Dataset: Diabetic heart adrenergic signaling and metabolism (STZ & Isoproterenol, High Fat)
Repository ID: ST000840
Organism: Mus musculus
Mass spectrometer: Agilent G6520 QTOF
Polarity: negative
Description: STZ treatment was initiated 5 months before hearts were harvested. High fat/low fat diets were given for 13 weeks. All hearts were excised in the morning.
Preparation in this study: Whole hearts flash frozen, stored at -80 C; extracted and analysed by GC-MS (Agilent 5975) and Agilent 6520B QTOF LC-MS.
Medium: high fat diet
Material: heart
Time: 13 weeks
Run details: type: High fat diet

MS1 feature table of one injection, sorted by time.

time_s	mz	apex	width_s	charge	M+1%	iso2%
622	984.443	1.4e3	17	1	56	-
622	765.516	1.2e3	14	-	-	-
622	848.459	1.2e3	20	1	41	-
622	232.910	1.2e3	14	-	-	-
622	249.021	1.1e3	9	-	-	-
622	991.915	1.0e3	47	-	-	-
622	386.696	9.2e2	15	-	-	-
623	258.906	3.7e3	12	-	-	-
623	272.781	2.1e3	15	-	-	-
623	251.090	1.8e3	22	-	-	-
623	502.611	1.6e3	18	-	-	-
623	335.066	1.4e3	9	-	-	-
623	504.610	1.4e3	10	-	-	-
623	215.021	1.3e3	20	-	-	-
623	314.887	8.5e2	6	-	-	-
624	926.486	3.0e3	26	1	52	77
624	394.085	2.7e3	13	-	-	-
624	326.742	2.1e3	18	-	-	-
624	845.532	1.7e3	32	-	-	-
624	444.653	1.6e3	18	-	-	-
624	312.892	1.5e3	13	-	-	-
624	560.566	1.3e3	14	-	-	-
624	160.051	1.3e3	8	-	-	-
624	208.832	1.2e3	19	-	-	-
624	284.139	1.1e3	9	-	-	-
624	122.063	9.5e2	15	-	-	-
625	127.034	4.1e3	12	-	-	-
625	254.019	3.5e3	7	-	-	-
625	794.519	2.9e3	32	-	-	-
625	469.079	2.6e3	22	-	-	-
625	195.032	2.5e3	8	-	-	-
625	820.436	2.4e3	34	1	56	-
625	796.516	1.4e3	15	1	51	-
625	304.080	1.4e3	6	-	-	-
625	446.650	1.0e3	13	-	-	-
625	96.915	1.0e3	31	-	-	-
625	198.947	9.8e2	19	-	-	-
625	160.831	9.5e2	17	-	-	-
625	499.051	9.1e2	16	-	-	-
626	150.876	4.1e3	27	-	-	-
626	871.527	3.6e3	39	1	46	14
626	217.106	2.5e3	13	-	-	-
626	205.000	1.2e3	12	-	-	-
626	144.035	8.3e2	5	-	-	-
627	269.963	1.6e3	10	-	-	-
627	271.970	1.4e3	4	-	-	-
627	288.972	1.2e3	7	-	-	-
627	309.067	9.5e2	6	-	-	-
628	203.004	2.1e3	9	-	-	-
629	258.833	2.8e3	27	-	-	-
629	200.877	2.2e3	27	-	-	-
629	260.829	1.2e3	7	-	-	-
630	198.880	3.0e3	35	-	-	-
630	243.054	2.2e3	11	-	-	-
630	362.799	1.3e3	25	-	-	-
630	316.794	1.1e3	6	-	-	-
630	180.995	1.0e3	14	-	-	-
631	304.841	2.5e3	30	-	-	-
631	238.872	2.5e3	37	-	-	-
631	233.989	1.1e3	12	-	-	-
631	296.828	9.3e2	24	-	-	-
632	246.884	4.7e3	37	-	-	-
632	256.837	2.6e3	40	-	-	-
632	167.029	1.9e3	11	-	-	-
632	248.880	1.7e3	40	-	-	-
632	257.053	1.6e3	17	-	-	-
632	364.795	8.9e2	30	-	-	-
633	286.875	2.3e3	18	-	-	-
633	162.949	1.4e3	15	-	-	-
633	344.834	1.2e3	24	-	-	-
633	412.799	8.9e2	15	-	-	-
634	228.918	2.9e3	15	-	-	-
634	240.868	1.7e3	40	-	-	-
634	306.837	1.4e3	38	-	-	-
634	182.911	1.3e3	37	-	-	-
634	410.801	1.2e3	10	-	-	-
634	392.837	1.1e3	8	-	-	-
634	288.875	9.1e2	12	-	-	-
634	404.788	8.4e2	28	-	-	-
635	180.915	2.9e3	50	-	-	-
635	72.987	9.1e2	14	-	-	-
635	346.828	8.8e2	21	-	-	-
635	470.755	8.4e2	17	-	-	-
636	294.888	2.1e3	14	-	-	-
636	232.988	1.1e3	27	-	-	-
637	206.980	1.6e3	18	-	-	-
637	214.942	1.3e3	19	-	-	-
637	236.009	8.6e2	9	-	-	-
638	216.959	3.1e3	21	-	-	-
638	208.947	2.1e3	20	-	-	-
638	190.982	1.7e3	20	-	-	-
638	400.850	1.1e3	10	-	-	-
638	256.947	1.0e3	20	-	-	-
638	274.914	8.6e2	19	-	-	-
639	117.017	1.1e3	22	-	-	-
639	874.487	1.1e3	22	-	-	-
640	150.990	3.4e3	20	-	-	-
640	168.954	2.6e3	13	-	-	-
640	244.988	2.0e3	17	-	-	-
640	143.042	1.8e3	22	-	-	-
